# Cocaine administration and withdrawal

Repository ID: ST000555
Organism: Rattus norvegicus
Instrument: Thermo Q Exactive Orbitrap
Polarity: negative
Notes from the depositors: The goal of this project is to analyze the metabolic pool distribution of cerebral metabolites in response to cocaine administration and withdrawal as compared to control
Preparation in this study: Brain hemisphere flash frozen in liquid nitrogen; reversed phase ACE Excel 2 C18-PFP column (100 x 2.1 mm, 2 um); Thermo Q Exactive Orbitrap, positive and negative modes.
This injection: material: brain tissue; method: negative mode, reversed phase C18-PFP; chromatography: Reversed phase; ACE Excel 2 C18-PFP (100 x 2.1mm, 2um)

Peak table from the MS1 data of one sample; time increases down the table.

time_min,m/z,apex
0.63,309.1,2.1e4
0.63,198.0,1.7e4
0.64,429.1,3.8e4
0.64,817.0,3.3e4
0.64,489.0,3.3e4
0.64,841.8,3.3e4
0.64,650.0,3.1e4
0.64,208.0,3.0e4
0.64,272.1,2.9e4
0.64,329.9,2.8e4
0.64,271.1,2.8e4
0.64,859.8,2.8e4
0.64,525.7,2.7e4
0.64,672.9,2.6e4
0.64,619.9,2.5e4
0.64,224.0,2.5e4
0.64,230.1,2.5e4
0.64,657.9,2.4e4
0.64,153.1,2.4e4
0.64,616.9,2.3e4
0.64,800.8,2.2e4
0.64,629.1,2.2e4
0.64,200.2,2.2e4
0.64,529.0,2.2e4
0.64,662.1,2.2e4
0.64,358.0,2.1e4
0.64,630.1,2.1e4
0.64,766.9,2.1e4
0.64,273.0,2.0e4
0.64,836.7,1.9e4
0.64,717.8,1.9e4
0.64,448.9,1.8e4
0.64,549.0,1.7e4
0.64,924.4,1.7e4
0.64,500.9,1.7e4
0.64,494.0,1.7e4
0.64,586.9,1.7e4
0.64,453.9,1.7e4
0.64,712.9,1.6e4
0.64,412.0,1.6e4
0.64,370.9,1.5e4
0.64,772.1,1.5e4
0.64,274.1,1.4e4
0.64,576.9,1.4e4
0.64,449.9,1.4e4
0.64,426.0,1.4e4
0.64,884.9,1.4e4
0.64,739.0,1.3e4
0.65,292.1,3.7e4
0.65,961.9,3.6e4
0.65,513.1,3.5e4
0.65,887.9,3.5e4
0.65,228.9,3.4e4
0.65,818.7,3.3e4
0.65,765.0,3.2e4
0.65,943.1,3.1e4
0.65,430.0,3.1e4
0.65,838.6,3.1e4
0.65,489.9,3.1e4
0.65,834.8,3.0e4
0.65,763.8,3.0e4
0.65,592.1,2.9e4
0.65,705.0,2.9e4
0.65,795.8,2.9e4
0.65,863.5,2.9e4
0.65,466.9,2.9e4
0.65,692.8,2.9e4
0.65,377.1,2.8e4
0.65,397.9,2.8e4
0.65,665.9,2.8e4
0.65,419.1,2.8e4
0.65,917.5,2.8e4
0.65,465.9,2.7e4
0.65,580.0,2.7e4
0.65,736.9,2.6e4
0.65,992.8,2.6e4
0.65,646.0,2.5e4
0.65,382.1,2.5e4
0.65,903.1,2.5e4
0.65,965.0,2.5e4
0.65,793.1,2.4e4
0.65,627.0,2.4e4
0.65,857.7,2.4e4
0.65,972.3,2.4e4
0.65,996.4,2.4e4
0.65,739.8,2.4e4
0.65,637.9,2.4e4
0.65,757.0,2.3e4
0.65,748.0,2.3e4
0.65,933.2,2.3e4
0.65,682.0,2.3e4
0.65,663.8,2.3e4
0.65,557.9,2.3e4
0.65,591.1,2.2e4
0.65,779.8,2.2e4
0.65,439.0,2.2e4
0.65,786.8,2.2e4
0.65,865.8,2.2e4
0.65,828.9,2.1e4
0.65,575.9,2.1e4
0.65,804.6,2.0e4
0.65,523.9,2.0e4
0.65,467.9,1.9e4
0.65,584.8,1.9e4
0.65,769.8,1.9e4
0.65,550.9,1.9e4
0.65,598.9,1.9e4
0.65,573.8,1.8e4
0.65,535.9,1.8e4
0.65,890.9,1.8e4
0.65,901.9,1.8e4
0.65,551.8,1.8e4
0.65,761.4,1.7e4
0.65,768.1,1.7e4
0.65,676.7,1.7e4
0.65,840.7,1.7e4
0.65,432.9,1.7e4
0.65,878.1,1.7e4
0.65,635.7,1.7e4
0.65,556.9,1.7e4
0.65,546.0,1.5e4
0.65,697.0,1.5e4
0.65,690.9,1.5e4
0.65,623.8,1.5e4
0.65,823.8,1.5e4
0.65,991.7,1.3e4
0.65,446.8,1.2e4
0.65,458.0,3.9e4
0.65,388.9,3.9e4
0.65,441.9,3.7e4
0.65,686.5,3.1e4
0.65,879.2,3.0e4
0.65,623.2,3.0e4
0.65,542.8,2.9e4
0.65,291.1,2.9e4
0.65,639.8,2.7e4
0.65,406.9,2.6e4
0.65,526.8,2.5e4
0.65,885.3,2.4e4
0.65,620.9,2.4e4
0.65,778.8,2.4e4
0.65,881.7,2.4e4
0.65,808.9,2.4e4
0.65,583.9,2.3e4
0.65,266.0,2.3e4
0.65,791.1,2.3e4
0.65,785.0,2.3e4
0.65,781.7,2.2e4
0.65,954.7,2.2e4
0.65,861.3,2.2e4
0.65,827.9,2.1e4
0.65,821.8,2.1e4
0.65,459.9,2.1e4
0.65,583.0,2.1e4
0.65,764.3,2.1e4
0.65,944.9,2.1e4
0.65,832.2,2.1e4
0.65,203.0,2.1e4
0.65,703.9,2.1e4
0.65,456.9,2.1e4
0.65,831.0,2.1e4
0.65,808.0,2.1e4
0.65,701.2,2.0e4
0.65,977.5,2.0e4
0.65,661.0,2.0e4
0.65,681.0,2.0e4
0.65,974.7,2.0e4
0.65,597.9,1.9e4
0.65,773.4,1.9e4
0.65,908.8,1.9e4
0.65,275.1,1.9e4
0.65,907.1,1.9e4
0.65,521.9,1.8e4
0.65,886.9,1.8e4
0.65,256.2,1.8e4
0.65,854.8,1.8e4
0.65,414.8,1.8e4
0.65,725.1,1.8e4
0.65,480.9,1.8e4
0.65,671.6,1.8e4
0.65,596.8,1.8e4
0.65,127.1,1.8e4
0.65,384.0,1.7e4
0.65,207.0,1.7e4
0.65,636.0,1.7e4
0.65,694.6,1.7e4
0.65,580.9,1.7e4
0.65,662.8,1.6e4
0.65,413.9,1.6e4
0.65,625.8,1.6e4
0.65,485.9,1.5e4
0.65,642.6,1.5e4
0.65,554.9,1.5e4
0.65,896.9,1.4e4
0.65,803.8,1.4e4
0.65,474.9,1.4e4
0.65,461.9,1.2e4
0.66,431.9,3.4e4
0.66,307.1,3.2e4
0.66,823.3,3.0e4
